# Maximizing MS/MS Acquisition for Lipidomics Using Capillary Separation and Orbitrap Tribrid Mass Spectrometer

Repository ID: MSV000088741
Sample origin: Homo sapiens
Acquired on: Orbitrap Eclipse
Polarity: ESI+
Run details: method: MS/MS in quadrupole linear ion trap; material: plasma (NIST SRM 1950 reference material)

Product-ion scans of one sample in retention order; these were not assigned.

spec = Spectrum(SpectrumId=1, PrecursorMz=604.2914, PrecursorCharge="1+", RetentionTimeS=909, mz_array=np.array([86.0760, 87.0900, 89.0480, 103.0170, 104.1441, 133.0841, 147.0371, 149.1220, 184.1010, 191.0870, 268.9720, 296.0511, 319.2661, 337.1971, 439.1540, 443.1600, 455.2820, 473.0430, 499.3200, 502.2780, 502.7391, 558.2120, 558.6440, 586.3610]), intensity_array=np.array([9, 5, 4, 6, 100, 3, 3, 2, 7, 4, 2, 2, 13, 4, 6, 8, 3, 8, 9, 23, 3, 28, 4, 3]))

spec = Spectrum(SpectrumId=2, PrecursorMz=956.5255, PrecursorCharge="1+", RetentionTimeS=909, mz_array=np.array([112.9631, 124.9170, 146.9000, 159.1250, 166.1450, 297.1390, 337.1980, 362.2600, 371.3440, 397.6600, 446.4100, 453.1940, 483.1880, 483.7940, 485.2971, 502.0811, 518.3310, 539.2460, 542.2250, 542.5530, 543.1480, 557.7420, 565.2840, 630.5140, 640.3701, 905.9691, 938.4540, 956.5341]), intensity_array=np.array([7, 9, 7, 9, 12, 7, 21, 7, 8, 6, 7, 6, 100, 8, 7, 8, 7, 11, 97, 46, 7, 8, 6, 8, 15, 8, 17, 15]))

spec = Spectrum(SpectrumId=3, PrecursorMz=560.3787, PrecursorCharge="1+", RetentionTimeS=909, mz_array=np.array([58.9050, 70.9980, 86.1081, 87.0020, 89.0030, 103.0141, 104.0741, 105.0611, 121.1160, 133.0800, 134.1011, 147.1221, 165.0090, 166.1110, 183.9920, 202.2090, 209.1160, 247.1931, 248.3030, 292.1761, 360.1571, 418.0791, 502.3971, 519.1130, 520.3610, 526.1160, 526.4800, 543.2900]), intensity_array=np.array([9, 12, 9, 8, 17, 42, 100, 24, 14, 24, 8, 16, 11, 9, 47, 10, 15, 13, 9, 18, 9, 14, 18, 11, 10, 10, 10, 20]))

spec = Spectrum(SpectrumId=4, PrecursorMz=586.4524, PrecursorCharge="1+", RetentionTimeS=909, mz_array=np.array([85.0560, 86.1010, 89.0461, 102.0400, 109.1371, 123.1540, 133.0820, 145.1230, 148.0550, 163.0630, 177.0870, 184.0521, 268.1000, 284.2521, 293.9470, 328.2630, 329.2151, 331.1450, 347.0061, 373.1810, 415.2610, 450.3090, 512.2330, 513.0901, 515.3130, 527.4430, 530.2050, 556.2080]), intensity_array=np.array([29, 49, 100, 53, 21, 30, 60, 23, 84, 16, 38, 49, 50, 24, 56, 24, 35, 39, 32, 20, 25, 82, 55, 18, 19, 21, 31, 60]))

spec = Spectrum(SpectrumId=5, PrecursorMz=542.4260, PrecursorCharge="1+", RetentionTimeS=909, mz_array=np.array([147.1160, 439.4180, 483.3680]), intensity_array=np.array([15, 3, 100]))

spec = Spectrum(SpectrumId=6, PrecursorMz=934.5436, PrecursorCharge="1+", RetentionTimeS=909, mz_array=np.array([86.0831, 104.0900, 112.0800, 120.0681, 129.0570, 167.0271, 184.0060, 200.9830, 227.9900, 268.1591, 285.2680, 366.2610, 389.0491, 464.3990, 483.2180, 502.1570, 520.2161, 521.3330, 623.2170, 635.3621, 645.1041, 744.8851, 794.2950, 841.4530, 849.2690, 860.8110, 876.6540, 934.5520]), intensity_array=np.array([12, 59, 9, 12, 9, 9, 100, 11, 16, 11, 13, 9, 9, 11, 27, 13, 31, 9, 20, 17, 9, 18, 12, 11, 11, 10, 9, 23]))

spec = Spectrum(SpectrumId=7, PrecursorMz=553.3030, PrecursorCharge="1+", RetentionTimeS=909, mz_array=np.array([104.1350, 149.0881, 167.0061, 184.0281, 221.0340, 222.0730, 223.1121, 224.0001, 225.0220, 226.0680, 226.9900, 227.9400, 239.0351, 240.0841, 241.0840, 242.1600, 296.2240, 297.1000, 298.1730, 299.1471, 300.0710, 301.0520, 355.0701, 355.9600, 371.2371, 372.2300, 424.1011, 535.3990]), intensity_array=np.array([41, 39, 38, 35, 56, 53, 69, 51, 51, 41, 51, 38, 49, 89, 100, 35, 39, 46, 33, 36, 48, 53, 39, 35, 52, 39, 34, 34]))

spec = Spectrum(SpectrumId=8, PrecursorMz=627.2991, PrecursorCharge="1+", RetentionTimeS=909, mz_array=np.array([73.0060, 104.1240, 149.0011, 165.0610, 167.0190, 168.9960, 184.1341, 221.0280, 221.9920, 222.9590, 225.0390, 226.1620, 227.0070, 228.0811, 239.0760, 240.0461, 241.0711, 295.1611, 296.0900, 297.0590, 298.1130, 298.9750, 300.2290, 372.1251, 483.3300, 542.3320, 543.2051, 609.4450]), intensity_array=np.array([7, 62, 8, 6, 12, 5, 7, 15, 11, 10, 20, 16, 28, 10, 26, 23, 25, 6, 13, 9, 6, 6, 5, 5, 100, 67, 7, 7]))

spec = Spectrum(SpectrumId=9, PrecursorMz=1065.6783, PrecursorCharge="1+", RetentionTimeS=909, mz_array=np.array([104.1231, 105.0880, 106.0531, 146.9330, 184.0710, 184.9070, 186.0091, 482.9041, 483.2940, 484.3150, 485.3560, 486.2040, 503.4190, 504.4241, 520.1981, 520.6970, 521.3360, 522.4371, 527.5530, 528.3951, 542.3500, 543.2750, 544.2161, 544.6580, 545.3221, 545.7690, 546.3510, 613.2040]), intensity_array=np.array([100, 15, 4, 6, 49, 12, 5, 2, 61, 12, 18, 8, 7, 3, 8, 6, 16, 10, 3, 3, 20, 5, 11, 5, 16, 3, 24, 3]))

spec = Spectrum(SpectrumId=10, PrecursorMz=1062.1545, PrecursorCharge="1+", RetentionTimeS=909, mz_array=np.array([104.1360, 105.0360, 147.0761, 337.2990, 483.2860, 484.2450, 542.4230, 543.3510, 781.6871]), intensity_array=np.array([52, 2, 10, 6, 100, 28, 33, 14, 3]))

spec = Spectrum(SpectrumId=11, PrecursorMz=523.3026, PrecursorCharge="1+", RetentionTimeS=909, mz_array=np.array([59.9991, 87.1001, 105.0831, 106.1350, 107.1280, 184.0811, 185.0450, 186.0070, 187.0800, 260.1030, 340.2671, 446.2820, 503.3970, 505.4050]), intensity_array=np.array([4, 4, 53, 19, 3, 100, 60, 69, 16, 2, 3, 2, 2, 33]))

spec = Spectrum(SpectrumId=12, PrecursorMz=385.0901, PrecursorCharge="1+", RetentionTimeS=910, mz_array=np.array([56.9550, 73.0611, 81.0341, 85.0761, 91.0940, 99.0730, 102.1040, 119.0540, 123.0630, 149.0270, 166.9651, 184.1340, 202.0060, 221.0031, 225.0930, 227.0110, 234.1010, 238.9790, 280.9271, 283.0031, 285.1281, 295.1330, 299.0600, 312.8630, 313.2750, 335.2110, 357.1590, 367.2030]), intensity_array=np.array([4, 13, 4, 5, 20, 13, 14, 5, 8, 20, 16, 5, 6, 34, 100, 16, 4, 50, 3, 3, 3, 13, 21, 4, 3, 5, 3, 4]))

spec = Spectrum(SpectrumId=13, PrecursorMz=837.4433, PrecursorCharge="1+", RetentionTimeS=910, mz_array=np.array([104.0940, 135.0390, 146.9980, 184.1950, 199.2470, 221.8920, 226.8670, 239.0651, 299.0130, 301.0960, 310.0750, 328.1300, 402.7831, 417.1560, 483.2380, 483.8070, 502.2281, 502.6600, 519.1030, 542.4791, 577.2191, 579.9141, 585.9100, 595.0771, 612.9770, 680.4630, 743.1420, 748.6000]), intensity_array=np.array([100, 3, 8, 10, 3, 5, 6, 4, 4, 4, 4, 4, 4, 3, 62, 5, 8, 4, 4, 17, 6, 5, 3, 3, 4, 4, 4, 4]))

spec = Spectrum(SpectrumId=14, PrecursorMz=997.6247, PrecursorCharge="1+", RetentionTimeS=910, mz_array=np.array([86.1190, 103.9820, 184.0560, 216.1590, 251.3170, 268.9380, 280.1080, 286.1450, 337.0210, 416.9560, 445.3170, 457.1750, 483.2330, 484.2381, 502.1850, 520.3591, 520.9551, 542.2370, 559.3270, 563.9601, 592.0100, 660.4130, 681.3950, 721.3410, 845.5800, 894.1111, 894.6280, 962.9010]), intensity_array=np.array([5, 100, 71, 6, 5, 6, 5, 8, 6, 5, 19, 5, 10, 26, 5, 88, 7, 15, 12, 7, 6, 5, 7, 6, 5, 7, 6, 5]))

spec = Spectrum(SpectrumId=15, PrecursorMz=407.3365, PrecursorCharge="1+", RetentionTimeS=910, mz_array=np.array([56.9851, 69.0760, 70.9451, 81.0831, 83.0990, 85.0260, 89.0660, 95.0040, 97.1311, 109.1200, 113.1511, 133.0701, 148.9530, 150.8630, 151.1940, 164.9960, 177.2170, 191.2440, 195.1491, 234.1711, 235.2581, 239.2090, 306.9510, 321.3021, 347.2660, 351.1790, 371.2990, 389.2601]), intensity_array=np.array([31, 7, 28, 9, 9, 21, 100, 11, 10, 11, 5, 80, 20, 4, 7, 4, 8, 10, 6, 4, 4, 34, 4, 8, 9, 12, 8, 19]))

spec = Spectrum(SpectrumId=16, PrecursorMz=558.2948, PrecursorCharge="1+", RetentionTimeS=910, mz_array=np.array([70.9800, 85.0370, 86.0520, 87.0620, 89.0410, 103.0360, 104.1240, 121.0710, 130.9760, 133.0500, 146.9860, 163.0360, 164.9951, 184.0630, 191.0811, 209.0780, 235.0820, 247.2260, 271.1330, 291.1910, 335.1971, 359.2780, 417.0580, 485.3611, 501.2810, 520.1400, 525.3080, 542.3190]), intensity_array=np.array([10, 5, 14, 10, 9, 32, 100, 10, 4, 11, 5, 6, 11, 23, 7, 4, 5, 8, 4, 22, 4, 6, 7, 7, 52, 4, 7, 5]))

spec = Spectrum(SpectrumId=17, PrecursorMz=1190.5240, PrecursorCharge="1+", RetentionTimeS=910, mz_array=np.array([86.0560, 203.0020, 262.0981, 298.7600, 337.1990, 359.1850, 439.1330, 473.9680, 483.3140, 484.1801, 497.2960, 531.9410, 532.3901, 542.2831, 543.3220, 556.4660, 576.2220, 620.2581, 635.2270, 679.3930, 680.3520, 779.3890, 786.1420, 912.3360, 1015.5450, 1051.4720, 1059.4810, 1154.4890]), intensity_array=np.array([8, 12, 19, 7, 8, 5, 6, 4, 100, 13, 5, 7, 9, 17, 7, 5, 5, 8, 47, 4, 5, 8, 4, 5, 45, 6, 6, 7]))

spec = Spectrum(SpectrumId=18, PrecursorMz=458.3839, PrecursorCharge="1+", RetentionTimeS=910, mz_array=np.array([56.9840, 71.0680, 85.0630, 86.9650, 89.0711, 121.0991, 127.1350, 133.0840, 135.1611, 147.0040, 149.0441, 163.1230, 165.0621, 176.9991, 181.1591, 203.0800, 209.1290, 227.0580, 247.2410, 271.1680, 291.2531, 315.1780, 335.1570, 441.3351]), intensity_array=np.array([6, 22, 6, 2, 46, 34, 7, 52, 2, 6, 2, 2, 43, 7, 2, 4, 21, 5, 16, 4, 23, 100, 2, 18]))

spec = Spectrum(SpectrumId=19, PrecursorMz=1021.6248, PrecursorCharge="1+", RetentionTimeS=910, mz_array=np.array([86.0560, 104.1121, 183.9880, 457.1160, 483.5481, 502.2560, 502.6830, 520.3550]), intensity_array=np.array([3, 35, 54, 2, 2, 14, 4, 100]))

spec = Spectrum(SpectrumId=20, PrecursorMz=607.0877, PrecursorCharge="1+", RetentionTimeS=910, mz_array=np.array([85.0611, 86.1020, 86.9571, 101.0991, 104.1151, 105.1261, 110.9510, 128.1490, 142.0610, 184.1440, 315.2660, 351.1270, 367.0530, 428.7130, 441.1811, 479.7440, 504.2881, 511.1250, 521.6931, 560.3460, 564.0020, 588.0440, 588.3660]), intensity_array=np.array([100, 2, 3, 2, 9, 3, 3, 46, 3, 7, 2, 2, 3, 3, 2, 4, 5, 2, 2, 2, 7, 3, 3]))

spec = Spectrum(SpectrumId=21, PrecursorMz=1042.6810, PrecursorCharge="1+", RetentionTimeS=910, mz_array=np.array([86.0650, 87.0480, 105.0841, 106.1120, 184.0650, 185.0641, 186.0950, 337.3690, 445.2220, 483.2120, 484.2661, 502.3720, 503.2610, 504.2231, 505.2740, 505.7081, 520.3700, 521.3411, 521.8320, 522.3940, 523.3160, 542.2440, 543.3791]), intensity_array=np.array([11, 3, 26, 3, 100, 26, 15, 2, 3, 11, 5, 6, 13, 23, 4, 2, 34, 79, 2, 90, 40, 6, 2]))

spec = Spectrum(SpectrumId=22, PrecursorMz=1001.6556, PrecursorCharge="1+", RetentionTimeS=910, mz_array=np.array([86.0650, 125.0211, 184.0901, 258.0780, 464.3190, 482.3680, 483.0900, 502.3630, 520.3310]), intensity_array=np.array([7, 2, 100, 2, 11, 63, 4, 12, 76]))

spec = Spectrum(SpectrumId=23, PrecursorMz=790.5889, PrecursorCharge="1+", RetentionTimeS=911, mz_array=np.array([71.0501, 72.9391, 83.0621, 85.1181, 87.0371, 89.0860, 104.0381, 117.0680, 131.0280, 133.0260, 158.8980, 164.0020, 174.9210, 177.1911, 183.8620, 184.1650, 214.2081, 220.9551, 271.1160, 283.2840, 325.7360, 349.7940, 459.0831, 520.3110, 532.4301, 590.0190, 751.4960, 757.6321]), intensity_array=np.array([31, 9, 9, 37, 22, 100, 12, 6, 7, 95, 5, 4, 4, 24, 11, 8, 4, 8, 4, 7, 5, 4, 4, 11, 4, 4, 5, 4]))

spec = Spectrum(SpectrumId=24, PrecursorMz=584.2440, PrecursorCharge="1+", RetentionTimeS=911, mz_array=np.array([85.9601, 86.9720, 89.0520, 102.0580, 104.0451, 132.9410, 184.0610, 185.1050, 268.0341, 285.2440, 294.1370, 305.9890, 323.9520, 327.1950, 328.1011, 328.9580, 345.0150, 371.1441, 401.1690, 448.2560, 461.1030, 481.3641, 510.2120, 525.1791, 531.2690, 554.1550, 554.5020, 584.2480]), intensity_array=np.array([52, 21, 18, 49, 85, 21, 44, 21, 29, 15, 41, 14, 49, 67, 17, 27, 91, 32, 14, 44, 15, 12, 19, 18, 16, 22, 13, 100]))

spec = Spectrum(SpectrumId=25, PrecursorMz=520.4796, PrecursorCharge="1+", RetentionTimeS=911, mz_array=np.array([104.0380, 125.8620, 199.1240, 240.2740, 258.2170, 337.3871, 443.3970, 502.4440]), intensity_array=np.array([17, 12, 2, 2, 33, 36, 14, 100]))

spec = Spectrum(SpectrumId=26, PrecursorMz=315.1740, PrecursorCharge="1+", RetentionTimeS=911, mz_array=np.array([54.9530, 56.9731, 69.0250, 71.0910, 81.0090, 83.1160, 89.0161, 91.0021, 92.0210, 92.9770, 95.0851, 97.0130, 111.0510, 117.0820, 121.1151, 123.0660, 133.0480, 139.0170, 149.0311, 150.0271, 151.0210, 165.0331, 185.0510, 187.0630, 203.0690, 226.0520, 297.1010, 315.1700]), intensity_array=np.array([13, 12, 5, 11, 14, 5, 8, 43, 12, 11, 5, 8, 7, 100, 51, 5, 6, 33, 16, 6, 5, 6, 10, 7, 37, 11, 4, 31]))

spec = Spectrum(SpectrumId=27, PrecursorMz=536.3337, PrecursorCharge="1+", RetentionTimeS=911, mz_array=np.array([73.0251, 89.1160, 90.9930, 104.0721, 121.1310, 133.0750, 149.0020, 166.9451, 184.1050, 221.0860, 222.9810, 224.9810, 238.9070, 239.2510, 281.0820, 298.2420, 299.0180, 344.9550, 355.0890, 358.9431, 415.0421, 465.0250, 500.4490, 503.1810, 518.3511]), intensity_array=np.array([8, 4, 3, 24, 2, 4, 14, 16, 42, 5, 5, 4, 4, 4, 17, 3, 100, 14, 2, 15, 38, 2, 2, 9, 9]))

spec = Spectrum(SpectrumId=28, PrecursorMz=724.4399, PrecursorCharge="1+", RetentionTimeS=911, mz_array=np.array([86.0540, 104.0831, 124.9931, 133.1070, 147.0000, 149.9880, 184.0650, 222.0000, 229.1571, 239.1350, 345.7700, 354.1120, 366.0720, 427.8520, 439.0431, 466.3050, 483.1841, 483.7310, 521.9880, 522.3440, 542.3320, 566.4610, 660.5470, 706.5190]), intensity_array=np.array([10, 19, 3, 3, 4, 2, 100, 6, 2, 2, 2, 6, 2, 3, 2, 3, 32, 3, 2, 2, 31, 2, 2, 2]))

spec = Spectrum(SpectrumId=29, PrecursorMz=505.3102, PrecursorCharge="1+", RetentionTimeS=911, mz_array=np.array([70.9861, 86.0250, 89.0290, 105.0740, 121.0181, 122.1251, 123.0440, 133.0370, 134.0670, 135.0060, 146.9830, 164.9931, 166.1091, 167.0571, 177.1691, 248.1161, 291.1770, 292.2480, 293.2460, 300.1720, 361.1281, 362.2720, 364.2610, 445.2470, 446.2560, 447.0161, 487.4241, 488.3190]), intensity_array=np.array([4, 11, 10, 20, 7, 4, 3, 8, 3, 4, 5, 4, 6, 3, 3, 3, 6, 3, 5, 3, 7, 8, 5, 19, 100, 3, 4, 4]))

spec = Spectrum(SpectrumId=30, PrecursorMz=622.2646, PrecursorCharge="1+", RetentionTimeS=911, mz_array=np.array([72.9470, 84.9800, 86.0900, 90.9950, 104.1440, 149.0611, 166.9521, 183.9950, 221.0211, 225.0921, 227.0231, 238.9890, 280.9460, 281.2810, 283.9600, 295.1721, 299.0380, 313.1300, 354.9050, 355.2461, 358.8960, 369.1251, 395.0270, 519.1680, 522.2360, 553.4740, 578.2081, 578.6240]), intensity_array=np.array([8, 2, 3, 6, 17, 25, 21, 4, 75, 72, 11, 100, 5, 2, 3, 59, 48, 13, 3, 3, 6, 28, 2, 2, 3, 3, 5, 3]))

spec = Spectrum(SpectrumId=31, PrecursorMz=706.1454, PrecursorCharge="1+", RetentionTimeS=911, mz_array=np.array([73.0301, 89.0400, 111.0720, 117.0770, 123.0901, 133.0871, 139.1331, 148.9650, 156.1911, 167.0270, 182.1870, 183.2271, 184.0221, 210.1620, 243.1741, 291.0690, 344.7140, 407.2200, 420.1750, 523.3301, 526.7740, 542.2110, 556.4301, 579.0480, 606.0230, 647.2540, 648.2620, 688.6910]), intensity_array=np.array([6, 8, 14, 8, 5, 7, 15, 12, 14, 28, 100, 5, 78, 93, 5, 7, 5, 5, 7, 6, 5, 6, 6, 9, 6, 6, 5, 13]))

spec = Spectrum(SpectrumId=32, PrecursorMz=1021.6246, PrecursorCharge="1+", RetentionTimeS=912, mz_array=np.array([86.0180, 104.0611, 146.9630, 184.1070, 299.3460, 337.3141, 445.2241, 483.2621, 483.7990, 504.3460, 520.3830, 521.3310, 542.3770]), intensity_array=np.array([12, 100, 7, 4, 5, 3, 82, 88, 2, 49, 2, 4, 48]))

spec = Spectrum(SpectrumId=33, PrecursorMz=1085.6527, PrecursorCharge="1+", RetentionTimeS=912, mz_array=np.array([86.0891, 146.9460, 198.0460, 337.2880, 359.2160, 483.2840, 507.2640, 542.3840, 566.4180]), intensity_array=np.array([12, 10, 2, 3, 2, 88, 100, 34, 30]))

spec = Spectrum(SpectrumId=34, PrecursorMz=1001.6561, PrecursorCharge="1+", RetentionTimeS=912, mz_array=np.array([86.0670, 87.0860, 104.1040, 105.1090, 124.9310, 184.1120, 184.9760, 464.2650, 465.2401, 482.3110, 482.8060, 483.3980, 502.2770, 503.3120, 520.4240, 521.4250]), intensity_array=np.array([8, 2, 80, 9, 2, 100, 12, 13, 7, 42, 3, 40, 8, 9, 43, 42]))

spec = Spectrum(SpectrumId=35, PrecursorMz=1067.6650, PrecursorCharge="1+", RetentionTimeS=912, mz_array=np.array([86.0730, 104.1330, 125.0051, 184.0101, 483.2700, 484.1291, 502.3831, 520.3240, 548.2911]), intensity_array=np.array([7, 42, 3, 100, 5, 2, 12, 37, 13]))

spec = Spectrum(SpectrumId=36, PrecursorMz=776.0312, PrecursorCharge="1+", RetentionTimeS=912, mz_array=np.array([149.0380, 166.9800, 184.1121, 202.0270, 228.0741, 239.0540, 262.0160, 356.7270, 384.9850, 400.7621, 426.7290, 468.0910, 468.8221, 495.9270, 510.6820, 511.0040, 511.3830, 514.8500, 527.3491, 536.9001, 542.8500, 564.8931, 567.9760, 578.8450, 592.1380, 605.8800, 649.1431, 715.9401]), intensity_array=np.array([19, 28, 20, 25, 18, 21, 18, 24, 57, 34, 76, 18, 41, 19, 49, 66, 21, 100, 29, 17, 48, 31, 22, 70, 34, 39, 40, 63]))

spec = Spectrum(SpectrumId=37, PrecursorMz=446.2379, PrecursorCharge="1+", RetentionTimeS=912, mz_array=np.array([73.0020, 91.0710, 99.0950, 102.0820, 119.0730, 149.0170, 167.0370, 167.9831, 184.1900, 184.9700, 202.0360, 203.0920, 204.0401, 205.1380, 222.9961, 224.9590, 284.8190, 285.2900, 325.9480, 334.6640, 335.1820, 342.1140, 358.6890, 359.0180, 359.3350, 360.0041, 412.6740, 446.2330]), intensity_array=np.array([17, 18, 100, 11, 8, 15, 11, 6, 5, 5, 14, 16, 9, 8, 7, 7, 8, 6, 6, 5, 12, 5, 6, 15, 5, 71, 6, 35]))

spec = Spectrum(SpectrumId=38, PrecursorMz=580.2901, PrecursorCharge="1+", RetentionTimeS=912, mz_array=np.array([85.0041, 104.0611, 111.0930, 119.0710, 121.0431, 129.0390, 133.1250, 162.0370, 183.8681, 184.1771, 196.9250, 242.2480, 258.1390, 279.1290, 285.9850, 317.9570, 397.3521, 409.0340, 409.9860, 410.9180, 411.3090, 429.2720, 506.2090, 521.3530, 522.5740, 524.2731, 527.5450, 562.1830]), intensity_array=np.array([2, 25, 6, 3, 5, 4, 100, 6, 6, 8, 5, 5, 2, 39, 6, 3, 3, 3, 7, 6, 22, 5, 4, 12, 2, 3, 3, 3]))

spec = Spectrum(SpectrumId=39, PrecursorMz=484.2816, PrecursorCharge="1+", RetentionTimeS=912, mz_array=np.array([67.0950, 81.0730, 84.0490, 86.1100, 89.0060, 104.0390, 105.1060, 123.1211, 146.8891, 148.0130, 177.0230, 184.0960, 185.0260, 186.0870, 201.9861, 216.1040, 284.1860, 284.7440, 285.2430, 335.2500, 337.3170, 338.2810, 360.2360, 412.7740, 413.1820, 431.2950, 440.2650, 466.3540]), intensity_array=np.array([4, 10, 7, 7, 5, 80, 29, 16, 100, 9, 7, 95, 47, 36, 13, 9, 7, 7, 18, 9, 6, 67, 11, 10, 4, 5, 23, 25]))

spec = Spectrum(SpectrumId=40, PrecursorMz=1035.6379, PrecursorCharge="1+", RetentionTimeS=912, mz_array=np.array([86.1061, 104.1271, 146.9400, 183.9861, 311.3060, 337.3320, 409.1741, 457.2461, 483.2451, 498.4840, 516.2370, 542.3040, 588.2160]), intensity_array=np.array([15, 100, 9, 5, 2, 7, 2, 62, 100, 2, 15, 48, 3]))

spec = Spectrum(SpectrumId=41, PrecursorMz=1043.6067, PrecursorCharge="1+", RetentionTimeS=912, mz_array=np.array([86.1091, 86.9100, 105.9841, 146.9600, 184.0710, 184.9860, 185.9980, 187.0341, 279.2030, 337.2081, 468.3600, 468.7360, 483.3350, 484.1551, 503.3320, 504.3331, 505.3111, 506.5370, 520.3831, 521.3840, 521.8140, 522.4310, 523.4120, 524.2180, 524.6340, 542.2731, 543.6870, 629.2710]), intensity_array=np.array([10, 3, 12, 6, 100, 21, 17, 7, 3, 4, 3, 2, 50, 7, 12, 12, 13, 3, 12, 38, 6, 44, 54, 9, 7, 57, 4, 3]))

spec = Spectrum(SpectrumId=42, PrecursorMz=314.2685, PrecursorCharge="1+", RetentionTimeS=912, mz_array=np.array([54.9250, 56.9421, 69.0130, 78.9731, 81.1001, 83.0650, 85.0441, 91.0910, 92.0441, 93.0251, 95.0261, 97.0511, 99.0741, 100.0680, 107.1261, 109.0540, 123.0970, 125.0670, 135.1150, 149.0380, 149.9700, 153.0181, 225.1190, 225.8600, 226.2380, 251.2000, 279.0080, 279.3340]), intensity_array=np.array([81, 5, 3, 6, 48, 4, 4, 88, 44, 2, 4, 4, 13, 2, 3, 3, 4, 2, 3, 35, 26, 7, 100, 3, 2, 3, 4, 4]))

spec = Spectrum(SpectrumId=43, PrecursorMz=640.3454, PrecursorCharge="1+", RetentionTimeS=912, mz_array=np.array([86.0900, 100.0380, 104.1190, 123.1131, 133.1231, 140.1581, 184.0580, 188.0410, 206.1420, 216.2130, 220.0530, 222.0891, 224.2480, 260.1060, 303.9590, 337.2531, 391.9111, 457.2520, 483.1120, 533.0850, 538.2720, 542.3360, 556.3151, 569.5140, 577.2530, 587.3350, 617.2380, 622.1691]), intensity_array=np.array([28, 12, 84, 17, 20, 15, 54, 23, 12, 20, 12, 12, 14, 13, 13, 100, 12, 26, 77, 12, 30, 39, 60, 39, 15, 12, 19, 33]))

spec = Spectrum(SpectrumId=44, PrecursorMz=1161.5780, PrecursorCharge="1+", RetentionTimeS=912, mz_array=np.array([86.0460, 104.0551, 146.9380, 337.2401, 483.2970, 484.1590, 542.4370, 543.0140, 642.2480]), intensity_array=np.array([6, 59, 11, 8, 100, 7, 33, 2, 8]))

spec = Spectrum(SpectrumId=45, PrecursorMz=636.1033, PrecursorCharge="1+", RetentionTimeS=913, mz_array=np.array([96.1050, 97.1070, 98.1141, 104.0271, 114.1050, 114.9930, 119.0280, 135.0051, 139.9811, 141.0200, 184.0120, 202.9640, 206.0500, 224.8600, 300.1130, 345.1091, 441.7510, 469.3710, 485.8791, 512.1320, 520.3210, 522.9150, 525.1800, 579.0490, 581.2490, 601.2460, 606.3141, 618.9960]), intensity_array=np.array([43, 87, 24, 39, 67, 90, 36, 25, 33, 24, 44, 22, 23, 26, 22, 29, 26, 23, 24, 25, 51, 27, 38, 22, 100, 40, 22, 22]))

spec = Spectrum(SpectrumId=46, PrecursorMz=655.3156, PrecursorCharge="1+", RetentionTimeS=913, mz_array=np.array([83.0741, 181.0010, 227.0400, 283.1050, 313.1570, 369.1650, 487.1490, 543.2480, 599.2350, 655.3160]), intensity_array=np.array([8, 9, 4, 8, 37, 32, 13, 100, 92, 37]))

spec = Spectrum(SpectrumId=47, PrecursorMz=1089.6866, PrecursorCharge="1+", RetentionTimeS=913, mz_array=np.array([86.0861, 104.1341, 124.9361, 146.9590, 184.0441, 337.2191, 483.2840, 502.3620, 511.2211, 520.4050, 542.0991, 542.4011, 552.3541, 570.3530, 570.9040, 584.4520]), intensity_array=np.array([11, 91, 3, 5, 100, 3, 15, 14, 7, 54, 2, 4, 10, 68, 4, 2]))

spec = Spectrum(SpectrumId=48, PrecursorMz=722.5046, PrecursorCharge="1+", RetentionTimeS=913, mz_array=np.array([85.0820, 87.0240, 88.9771, 104.0420, 107.1000, 120.9720, 130.8830, 133.0591, 149.0460, 163.0781, 165.0770, 167.0500, 175.0771, 177.0910, 183.0361, 184.0061, 247.1800, 273.0880, 289.2230, 291.2881, 335.3010, 409.2980, 469.1211, 483.2591, 483.6911, 542.3651, 650.2890, 705.4680]), intensity_array=np.array([16, 33, 99, 19, 7, 21, 8, 100, 5, 10, 29, 6, 20, 35, 6, 24, 44, 6, 6, 67, 13, 6, 6, 6, 6, 8, 7, 7]))

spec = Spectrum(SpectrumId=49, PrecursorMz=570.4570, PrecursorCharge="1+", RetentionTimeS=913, mz_array=np.array([184.0701, 258.1381, 552.3860]), intensity_array=np.array([100, 3, 14]))

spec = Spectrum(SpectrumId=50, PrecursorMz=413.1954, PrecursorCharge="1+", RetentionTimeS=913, mz_array=np.array([56.9930, 67.0001, 68.9331, 71.0370, 81.0650, 83.0280, 85.0370, 95.1121, 101.0380, 104.0270, 107.1140, 109.0111, 111.0700, 119.1150, 121.1190, 123.0931, 129.1461, 133.0500, 135.0511, 151.0430, 157.0610, 171.1000, 184.1310, 185.0381, 198.9631, 279.0790, 327.1360, 395.3280]), intensity_array=np.array([4, 3, 11, 5, 4, 11, 7, 7, 4, 4, 6, 4, 15, 12, 3, 3, 41, 100, 15, 7, 3, 3, 6, 3, 6, 13, 4, 7]))

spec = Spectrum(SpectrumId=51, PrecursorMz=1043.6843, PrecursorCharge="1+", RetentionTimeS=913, mz_array=np.array([86.0351, 87.0940, 104.0731, 105.1020, 106.1431, 107.0790, 124.9481, 146.9790, 183.9850, 185.0220, 186.1651, 199.0440, 337.1381, 483.2891, 502.2910, 503.4040, 504.2610, 505.1550, 505.5161, 506.2470, 520.1801, 520.5220, 521.4050, 522.4160, 523.3600, 524.2311, 524.5460, 542.3650]), intensity_array=np.array([13, 3, 100, 17, 5, 2, 3, 2, 59, 28, 20, 2, 2, 46, 3, 7, 14, 2, 8, 4, 4, 6, 30, 56, 35, 9, 3, 21]))
